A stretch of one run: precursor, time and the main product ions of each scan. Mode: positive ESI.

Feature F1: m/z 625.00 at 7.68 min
357.2040 100
397.1840 84
370.1087 83
300.2687 75
279.0941 74
266.1901 74
84.9598 69
201.0471 65
268.2060 60
222.1282 43
298.2531 37
314.2850 36
280.2065 36
250.1592 31
286.2532 28
333.2036 28
288.2686 28
312.2674 27
252.1751 25
335.2204 24
301.0769 23
282.2207 23
401.2157 23
284.2377 22
145.1017 21
358.2075 21
271.2080 21
91.0547 21
207.1054 20
148.0757 20
371.1150 19
294.2216 19
267.1947 18
98.9624 18
223.1339 17
105.0699 16

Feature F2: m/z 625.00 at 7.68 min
397.1840 100
370.1086 98
84.9599 82
300.2688 81
357.2035 78
279.0941 78
268.2063 72
201.0467 72
266.1906 71
222.1278 50
314.2839 44
312.2693 40
298.2527 36
280.2054 35
250.1590 34
335.2189 30
288.2692 30
286.2527 30
333.2035 29
284.2375 27
252.1744 27
282.2215 26
301.0771 26
91.0551 25
148.0759 25
294.2220 24
329.1370 23
623.3336 22
515.2275 22
401.2133 21
98.9618 21
262.1582 21
145.1014 20
403.2941 20
105.0703 20
100.0765 19

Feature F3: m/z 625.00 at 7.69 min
397.1831 100
370.1086 78
329.1364 78
279.0938 74
84.9596 73
300.2682 70
268.2060 64
266.1904 63
201.0469 62
222.1278 49
357.2038 47
250.1587 39
298.2534 38
314.2843 35
312.2687 32
280.2056 32
286.2529 29
335.2192 28
333.2032 27
288.2688 27
282.2209 26
252.1744 25
148.0776 25
284.2377 25
91.0546 23
301.0764 23
401.2134 22
409.1832 21
515.2255 20
294.2223 19
209.0795 19
105.0696 18
105.0345 18
262.1591 18
223.1319 18
98.9624 18

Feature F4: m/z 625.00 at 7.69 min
329.1361 100
397.1823 34
84.9597 26
268.2065 26
279.0933 25
300.2688 24
201.0469 24
266.1908 21
370.1084 19
330.1401 18
222.1277 16
105.0341 15
409.1839 13
298.2533 13
250.1597 13
286.2535 12
312.2678 12
280.2070 11
399.1984 10
288.2691 10
282.2220 10
284.2367 9
335.2170 9
148.0764 9
357.2033 9
333.2032 9
252.1750 9
314.2848 9
387.1435 8
98.9614 7
209.0781 7
401.2135 7
91.0548 7
238.1593 7
294.2207 7
375.2217 7

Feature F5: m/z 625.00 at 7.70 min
329.1363 100
330.1395 18
105.0340 16
397.1841 12
84.9599 10
300.2685 10
279.0939 10
201.0472 8
268.2056 8
266.1901 8
222.1280 6
399.1983 6
409.1833 5
312.2687 5
250.1598 5
298.2531 5
77.0390 4
370.1086 4
286.2532 4
358.2371 4
280.2061 4
91.0545 4
288.2690 4
252.1749 4
141.0706 4
284.2370 3
128.0620 3
169.1016 3
335.2191 3
282.2221 3
331.1430 3
173.0582 3
148.0757 3
333.2034 3
238.1593 3
154.0783 3

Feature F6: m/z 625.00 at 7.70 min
329.1361 100
330.1393 19
105.0340 17
84.9600 5
300.2679 5
201.0469 5
279.0935 5
397.1837 5
77.0389 4
268.2058 4
266.1908 4
399.1982 4
141.0701 4
329.3196 3
409.1834 3
222.1278 3
169.1010 3
154.0772 3
331.1428 3
128.0620 3
298.2531 3
91.0549 2
215.1077 2
312.2691 2
173.0567 2
250.1586 2
153.0687 2
129.0697 2
286.2533 2

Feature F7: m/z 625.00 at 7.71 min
329.1350 100
105.0338 29
330.1420 18
77.0390 7
141.0700 6
169.1009 6
154.0775 5
84.9598 5
300.2686 5
201.0468 5
279.0938 5
173.0577 5
128.0620 4
215.1072 4
399.1989 4
153.0694 4
268.2055 4
266.1896 3
91.0545 3
222.1277 3
397.1844 3
143.0851 3
129.0694 3
171.1168 3
115.0542 3
391.1066 3
197.0959 3
137.0602 3
152.0619 2
409.1825 2
298.2531 2
312.2687 2
106.0369 2
313.1623 2
179.0862 2

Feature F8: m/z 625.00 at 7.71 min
329.1371 100
105.0338 26
330.1394 25
77.0391 6
169.1013 5
329.3195 5
141.0699 5
154.0771 4
173.0578 4
128.0621 4
331.1423 3
215.1068 3
153.0699 3
300.2683 3
279.0938 3
84.9600 3
201.0470 3
143.0856 3
171.1160 3
129.0692 3
197.0967 2
152.0624 2
91.0546 2
115.0543 2
399.1991 2
137.0596 2
391.1067 2
266.1900 2

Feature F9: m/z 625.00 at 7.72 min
329.1367 100
105.0339 21
330.1404 14
77.0390 5
141.0700 5
169.1015 4
154.0776 4
173.0582 4
128.0621 3
215.1070 3
153.0699 3
331.1419 2
143.0854 2
129.0695 2
171.1173 2
115.0547 2
152.0623 2
300.2692 2
391.1069 2

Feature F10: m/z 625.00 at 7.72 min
329.1364 100
105.0338 21
330.1394 17
77.0388 5
169.1016 5
141.0701 4
154.0775 4
173.0577 3
128.0623 3
153.0697 3
215.1068 3
143.0851 2
171.1169 2
129.0697 2
115.0546 2
331.1393 2
152.0623 2
391.1064 2

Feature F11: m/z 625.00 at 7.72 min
329.1359 100
105.0340 19
330.1398 16
77.0390 4
141.0703 4
169.1016 4
154.0774 4
128.0623 3
173.0578 3
153.0697 3
215.1068 3
143.0853 2

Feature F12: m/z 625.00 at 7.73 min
329.1362 100
105.0339 19
330.1403 17
141.0701 4
77.0390 4
169.1015 4
154.0774 4
128.0620 3
173.0577 3
153.0697 3
215.1073 3
331.1400 2
143.0855 2
197.0967 2
129.0695 2

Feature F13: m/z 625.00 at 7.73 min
329.1365 100
105.0338 19
330.1408 17
169.1014 5
141.0696 4
77.0390 4
154.0774 4
128.0622 3
173.0574 3
153.0698 3
215.1069 3
143.0855 2
129.0694 2
171.1166 2
152.0622 2
197.0965 2

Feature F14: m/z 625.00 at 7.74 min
329.1368 100
105.0339 25
330.1393 22
169.1014 7
141.0702 7
77.0387 6
154.0775 6
399.1992 6
128.0620 5
173.0573 4
153.0698 4
329.3198 4
215.1067 4
300.2685 3
279.0942 3
152.0623 3
201.0463 3
84.9599 3
115.0548 3
171.1163 3
143.0854 3
129.0696 3
197.0963 3
398.2411 3
91.0543 3
391.1064 2
331.1423 2
137.0601 2
313.1616 2
227.0642 2
243.1019 2
266.1902 2

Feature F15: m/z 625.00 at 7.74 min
329.1362 100
105.0336 23
330.1392 20
399.1991 10
169.1013 6
141.0700 6
77.0389 5
154.0776 5
84.9597 4
300.2688 4
128.0622 4
279.0934 4
173.0573 4
153.0694 4
201.0467 4
329.3196 4
215.1068 4
171.1166 3
143.0857 3
129.0693 3
152.0620 3
115.0543 3
91.0546 3
398.2410 3
331.1420 2
312.2686 2
197.0962 2
268.2061 2
266.1901 2
391.1073 2
137.0601 2

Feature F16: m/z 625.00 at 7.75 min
329.1366 100
105.0341 21
330.1396 17
399.2001 17
84.9600 6
279.0936 6
300.2682 6
169.1018 5
141.0703 5
201.0469 5
77.0391 5
154.0771 4
312.2688 4
128.0623 4
215.1071 4
173.0584 3
329.3203 3
153.0693 3
400.2028 3
268.2073 3
266.1907 3
91.0547 3
152.0627 3
171.1166 3
115.0544 3
143.0854 3
129.0696 3
280.2061 3
398.2424 2
219.1748 2
298.2538 2
331.1423 2
313.1608 2
286.2534 2
284.2381 2
236.2021 2

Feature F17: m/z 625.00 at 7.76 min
329.1365 100
399.1990 46
302.3036 26
84.9602 22
219.1750 20
105.0338 19
300.2692 18
279.0939 18
330.1399 18
201.0473 17
312.2690 14
266.1907 11
268.2059 9
400.2027 9
313.1426 8
277.1762 8
280.2056 8
335.2200 8
298.2529 8
286.2541 7
282.2223 7
91.0546 7
333.2047 7
284.2372 6
288.2676 6
169.1012 6
141.0703 6
357.2043 6
262.1590 6
397.1852 6
77.0388 6
128.0623 6
236.1436 6
154.0772 5
278.1905 5
236.2020 5

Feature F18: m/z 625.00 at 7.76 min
329.1364 100
302.3046 90
399.1980 74
219.1745 47
84.9598 39
279.0943 39
300.2688 39
201.0465 37
312.2684 28
313.1429 25
266.1908 21
268.2067 20
105.0340 19
357.2036 18
335.2198 18
330.1397 17
298.2534 16
91.0546 16
280.2054 16
286.2531 15
282.2220 15
303.3090 15
277.1767 14
400.2031 14
288.2689 13
262.1595 13
284.2375 13
397.1844 12
333.2021 11
314.2834 11
128.0614 11
623.3267 11
236.2017 10
236.1434 10
278.1882 10
301.0759 10

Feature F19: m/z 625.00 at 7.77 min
302.3047 100
399.1992 49
329.1363 44
84.9600 41
300.2689 40
219.1747 38
279.0937 37
201.0470 32
313.1428 28
312.2688 23
357.2049 22
266.1902 20
335.2183 19
268.2065 19
303.3086 18
280.2060 17
298.2535 16
397.1851 15
286.2536 15
301.0754 13
333.2042 12
288.2699 12
91.0542 11
262.1592 11
236.2021 11
284.2375 11
98.9619 11
282.2229 11
277.1787 10
105.0711 10
314.2840 9
284.2958 9
100.0760 9
400.2026 9
236.1418 9
128.0623 9

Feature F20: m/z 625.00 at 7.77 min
302.3053 100
279.0944 43
84.9600 43
300.2682 43
201.0463 39
399.1990 39
313.1423 33
329.1367 32
219.1749 27
312.2682 26
357.2045 26
392.2626 23
397.1841 22
280.2059 21
335.2192 20
266.1908 19
268.2057 19
298.2527 17
303.3096 16
286.2533 16
262.1598 15
284.2366 14
91.0547 13
301.0754 13
333.2023 13
288.2696 13
282.2222 13
236.1449 12
277.1766 12
317.1366 11
314.2831 11
294.2218 11
278.1918 11
105.0704 11
100.0766 10
272.2376 10

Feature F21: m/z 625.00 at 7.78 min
302.3050 100
84.9603 63
279.0945 59
392.2634 57
329.1366 55
300.2690 54
201.0465 50
313.1418 40
335.2206 37
399.1995 36
312.2697 35
357.2035 34
397.1854 29
280.2065 29
266.1900 26
268.2063 26
298.2541 24
284.2376 22
301.0765 21
317.1372 20
262.1584 20
303.3076 19
333.2031 19
286.2536 18
219.1749 18
272.2379 18
288.2686 17
91.0547 16
314.2842 16
467.2264 16
236.2009 15
250.1594 15
95.0869 15
236.1440 15
282.2226 14
98.9624 14

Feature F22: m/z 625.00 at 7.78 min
329.1362 100
392.2631 81
302.3033 62
84.9599 59
201.0466 57
300.2688 54
279.0937 51
313.1422 40
312.2691 35
335.2192 31
280.2069 29
357.2042 27
266.1903 26
399.1994 25
397.1837 24
268.2067 23
317.1364 23
298.2529 21
333.2042 20
288.2695 20
330.1398 20
286.2519 20
91.0550 18
393.2645 17
236.2023 17
128.0620 16
262.1599 16
284.2381 16
467.2269 16
105.0337 16
248.1442 16
272.2379 15
236.1437 15
301.0755 15
314.2839 15
282.2215 14

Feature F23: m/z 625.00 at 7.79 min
329.1362 100
392.2630 35
279.0939 28
201.0470 26
84.9599 24
300.2687 22
330.1401 18
105.0344 16
302.3039 15
313.1418 15
312.2685 14
266.1908 11
268.2054 11
335.2193 11
280.2059 10
155.0850 10
298.2533 9
399.1995 9
91.0546 9
357.2036 9
288.2693 9
248.1439 8
397.1839 8
128.0625 8
236.2014 8
286.2547 8
393.2650 8
129.0697 8
333.2043 7
314.2841 7
317.1376 7
153.0692 7
236.1434 7
284.2381 7
250.1593 7
301.0754 7

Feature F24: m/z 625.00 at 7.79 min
329.1360 100
330.1398 19
392.2630 16
105.0338 13
84.9601 13
300.2683 12
201.0466 12
279.0936 11
155.0850 11
312.2689 8
153.0695 8
129.0695 7
128.0621 6
335.2193 6
258.2800 6
313.1427 5
280.2060 5
268.2066 5
248.1435 5
399.1977 5
250.1606 5
266.1907 4
298.2524 4
157.1006 4
333.2041 4
77.0387 4
284.2371 4
91.0538 4
115.0544 4
252.1749 4
236.1432 4
301.0779 4
262.1613 4
154.0760 4
302.3044 4
286.2530 4

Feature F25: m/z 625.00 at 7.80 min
329.1361 100
330.1396 19
105.0339 14
155.0855 12
84.9599 8
300.2689 7
279.0928 7
392.2628 7
201.0469 7
129.0696 6
153.0698 6
312.2694 5
128.0618 5
77.0390 4
115.0546 4
157.1004 4
268.2070 4
258.2790 4
399.1999 4
335.2190 3
91.0545 3
248.1447 3
183.0812 3
329.3199 3
280.2057 3
266.1897 3
154.0768 3
141.0704 3
298.2534 3
250.1597 3
284.2383 3
288.2691 3
201.0909 3
331.1435 3
127.0543 2
152.0623 2

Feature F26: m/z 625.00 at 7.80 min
329.1363 100
330.1395 18
105.0339 15
155.0857 13
129.0695 7
153.0702 6
279.0941 6
84.9598 6
201.0468 5
300.2685 5
128.0615 5
77.0387 4
157.1009 4
312.2681 4
183.0804 4
115.0548 4
329.3199 3
392.2634 3
399.1978 3
91.0543 3
201.0915 3
127.0548 3
258.2804 3
331.1426 3
280.2061 3
268.2061 3
152.0623 2
154.0761 2
141.0711 2
142.0774 2
250.1587 2
335.2194 2
298.2527 2
266.1904 2
248.1439 2

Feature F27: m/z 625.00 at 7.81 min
329.1366 100
330.1398 19
105.0337 15
155.0857 14
129.0698 7
153.0695 6
279.0939 6
128.0623 6
84.9602 5
300.2690 5
201.0467 5
77.0392 4
115.0546 4
157.1009 4
183.0813 4
312.2693 4
201.0913 4
329.3202 3
399.1985 3
154.0763 3
127.0540 3
152.0625 3
142.0772 2
91.0546 2
331.1422 2
250.1583 2
156.0904 2
141.0699 2
268.2067 2
327.1424 2

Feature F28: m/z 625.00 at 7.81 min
329.1367 100
330.1400 18
105.0339 16
155.0858 13
129.0703 7
153.0700 6
279.0942 5
84.9600 5
201.0468 5
128.0622 5
300.2685 4
77.0388 4
115.0546 4
157.1013 4
183.0816 4
399.1984 4
329.3203 3
201.0917 3
312.2693 3
154.0771 3
91.0545 3
127.0548 3
331.1419 3
152.0621 2
142.0779 2
221.1191 2
250.1595 2
141.0700 2

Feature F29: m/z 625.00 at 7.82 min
329.1366 100
330.1400 18
105.0340 15
155.0860 13
129.0699 7
279.0941 7
201.0470 6
128.0628 6
84.9602 6
153.0697 6
300.2690 5
289.1151 5
77.0389 5
115.0547 4
183.0812 4
295.1315 4
157.1009 4
399.1990 4
312.2686 3
329.3205 3
152.0623 3
201.0910 3
91.0544 3
127.0549 3
335.2188 3
154.0770 3
250.1601 2
331.1433 2
156.0896 2
280.2071 2
142.0775 2
268.2071 2
314.2841 2
467.2262 2
141.0705 2
221.1185 2

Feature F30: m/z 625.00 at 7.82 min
329.1366 100
330.1394 17
105.0339 15
289.1150 14
155.0858 12
295.1323 11
279.0936 8
201.0470 8
84.9600 7
129.0696 7
300.2686 6
153.0699 6
128.0624 6
77.0392 5
115.0547 5
312.2694 4
399.1991 4
157.1013 4
183.0810 4
567.2751 4
91.0544 4
335.2199 3
314.2842 3
280.2067 3
329.3202 3
302.2862 3
154.0775 3
127.0551 3
331.1420 3
152.0615 3
201.0912 3
268.2059 3
333.2042 3
298.2541 3
266.1907 3
221.1185 3

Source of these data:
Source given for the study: cover crops
Method: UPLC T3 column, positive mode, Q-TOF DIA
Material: root exudate
Setting: hydroponic
Title: CoverCrop RootExudates LCMS/MS DIA
Tags: cover crops, root exudates
